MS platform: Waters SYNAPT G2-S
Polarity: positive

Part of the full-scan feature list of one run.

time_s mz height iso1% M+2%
149 755.3688 2.0e3 81 -
149 209.9394 6.2e2 - -
149 251.1248 5.3e2 - -
149 213.1091 5.1e2 - -
149 798.2492 3.5e2 - -
149 130.0083 2.9e2 - -
154 755.6154 1.8e3 - -
154 282.2207 5.3e2 - -
154 357.8408 3.8e2 - -
157 237.9361 6.6e2 - -
157 288.9194 3.3e2 - -
157 251.8958 2.7e2 - -
162 818.8053 7.5e2 - -
162 818.6038 5.2e2 - -
162 217.8594 4.6e2 - -
166 784.5905 1.5e3 - -
166 784.1903 1.3e3 - -
166 653.9901 8.5e2 - -
166 783.9855 6.7e2 - -
166 654.1615 5.9e2 - -
166 271.1501 3.5e2 - -
166 197.9177 3.2e2 - -
166 140.9965 3.0e2 - -
166 185.8853 2.7e2 - -
170 166.9579 5.7e2 - -
170 251.9009 4.5e2 - -
170 108.9611 2.6e2 - -
174 239.0884 2.3e3 - -
174 287.9186 3.5e2 - -
174 225.9094 3.2e2 - -
177 179.9165 6.5e2 - -
177 282.2224 5.0e2 - -
177 771.2919 5.0e2 - -
177 772.2918 4.4e2 - -
177 128.9713 2.7e2 - -
182 100.5102 3.6e2 - -
182 838.2156 2.8e2 - -
182 234.9419 2.6e2 - -
185 273.1667 1.5e3 15 -
185 131.9505 6.0e2 - -
185 187.1260 5.6e2 - -
185 209.9441 4.7e2 - -
185 250.9535 3.7e2 - -
185 219.9292 3.5e2 - -
190 193.9344 4.1e2 - -
190 648.0017 3.7e2 - -
194 229.1402 1.6e3 - -
194 291.8598 5.1e2 - -
198 780.7852 2.5e3 - -
198 780.5887 1.4e3 - -
198 780.3839 8.3e2 - -
198 242.8917 3.5e2 - -
202 169.9318 3.6e2 - -
202 258.8870 3.3e2 - -
210 188.9348 5.1e2 - -
210 255.8785 4.3e2 - -
210 174.1289 3.2e2 - -
210 210.9342 3.0e2 - -
210 313.8814 2.8e2 - -
213 239.0881 3.2e3 - -
213 367.8257 3.6e2 - -
213 365.1085 3.1e2 - -
213 837.7115 2.7e2 - -
218 251.8981 5.0e2 - -
218 144.9824 3.0e2 - -
221 135.9923 6.0e2 - -
221 458.9039 3.7e2 - -
226 286.9197 1.3e3 - -
226 223.9063 7.8e2 - -
230 181.9325 1.4e3 - -
230 116.9718 3.5e2 - -
230 291.8553 3.4e2 - -
230 263.9045 3.3e2 - -
230 348.8865 2.8e2 - -
233 458.8979 5.2e2 - -
233 213.8885 4.6e2 - -
238 185.1143 3.5e3 - -
238 257.1348 6.8e2 - -
241 771.2923 5.2e2 89 -
241 133.9119 4.5e2 - -
246 209.9425 6.2e2 - -
246 331.8835 3.8e2 - -
246 411.7562 3.2e2 - -
249 270.9089 6.7e2 - -
249 197.9099 6.1e2 - -
249 782.2823 5.2e2 77 -
249 110.9615 3.8e2 - -
249 288.8625 2.9e2 - -
249 162.9389 2.6e2 - -
254 149.9066 8.0e2 - -
254 214.9170 6.0e2 - -
254 414.2635 4.7e2 - -
254 458.8937 4.1e2 - -
254 308.8643 3.3e2 - -
254 128.9713 2.6e2 - -
254 220.9344 2.6e2 - -
258 179.0635 5.0e4 11 4
258 247.8913 5.4e2 - -
258 192.9311 4.5e2 - -
258 310.9350 4.1e2 - -
258 248.9082 3.0e2 - -
261 167.9171 2.5e3 - -
261 172.9769 7.2e2 - -
261 188.9381 6.2e2 - -
261 288.9196 3.9e2 - -
261 833.2440 3.4e2 - -
266 102.0133 7.1e2 - -
266 234.8620 3.7e2 - -
269 290.8572 1.6e3 - -
269 197.9159 8.4e2 - -
269 179.9174 6.5e2 - -
269 222.9590 6.4e2 - -
269 237.9361 5.4e2 - -
269 287.9166 4.9e2 - -
269 103.9557 4.7e2 - -
269 185.8860 3.7e2 - -
269 243.8845 3.5e2 - -
269 381.0786 3.4e2 - -
269 100.9324 3.0e2 - -
269 297.8363 2.6e2 - -
274 192.9481 1.7e3 - -
274 117.9350 1.6e3 - -
274 414.2671 5.9e2 - -
274 301.0749 4.1e2 - -
274 179.9903 4.1e2 - -
274 124.0866 3.4e2 - -
274 168.9169 2.9e2 - -
277 209.9276 1.5e3 - -
277 114.9714 1.2e3 - -
277 131.9508 7.2e2 - -
277 156.0423 5.0e2 - -
277 246.8946 4.7e2 - -
277 124.9570 4.7e2 - -
277 196.8851 4.6e2 - -
277 143.9808 3.8e2 - -
277 100.5102 3.5e2 - -
277 197.9065 3.5e2 - -
277 152.9223 3.3e2 - -
277 177.1270 2.9e2 - -
277 258.8861 2.9e2 - -
282 193.9167 6.6e2 - -
282 140.9959 3.5e2 - -
285 279.8634 6.2e2 - -
285 161.0954 5.8e2 - -
285 242.8906 4.6e2 - -
285 102.9548 4.2e2 - -
285 772.2897 3.7e2 - -
285 133.0636 3.2e2 - -
289 213.9222 7.3e2 - -
289 138.9630 3.9e2 - -
289 193.9300 3.1e2 - -
289 201.9578 2.9e2 - -
289 385.8380 2.9e2 - -
289 258.8824 2.8e2 - -
294 208.9432 3.2e3 - -
294 124.9558 5.5e2 - -
294 458.8964 4.4e2 - -
294 192.9202 3.8e2 - -
294 101.9651 2.8e2 - -
294 243.8968 2.6e2 - -
297 195.9116 7.8e3 - -
297 270.9127 5.2e2 - -
297 192.9291 4.1e2 - -
302 236.9381 2.2e3 - -
302 142.9663 1.1e3 - -
302 156.8900 1.0e3 - -
302 177.9009 4.3e2 - -
305 151.9223 2.6e3 - -
305 126.9717 1.9e3 - -
305 223.9067 8.5e2 - -
305 210.9386 3.8e2 - -
305 213.1099 3.0e2 - -
305 225.9109 3.0e2 - -
310 152.0166 4.5e3 - -
310 250.8992 2.2e3 - -
310 250.9524 4.0e2 - -
310 197.9098 3.8e2 - -
310 367.8269 3.6e2 - -
310 273.1654 3.5e2 - -
313 170.0963 9.5e2 - -
313 233.1153 9.0e2 - -
313 782.2746 5.0e2 - -
313 122.5016 3.1e2 - -
317 233.0778 2.1e3 - -
317 269.9098 1.3e3 - -
317 459.5671 4.2e2 - -
317 287.9187 3.5e2 - -
317 196.8873 3.1e2 - -
317 149.0234 3.0e2 - -
317 219.8960 2.7e2 - -
317 258.8863 2.7e2 - -
317 328.8774 2.7e2 - -
317 217.8851 2.6e2 - -
322 158.9615 1.6e3 - -
322 227.8834 7.4e2 - -
322 159.9567 5.3e2 - -
325 190.9328 7.1e3 - -
325 112.9561 2.3e3 - -
325 209.9397 6.6e2 - -
325 291.8591 5.5e2 - -
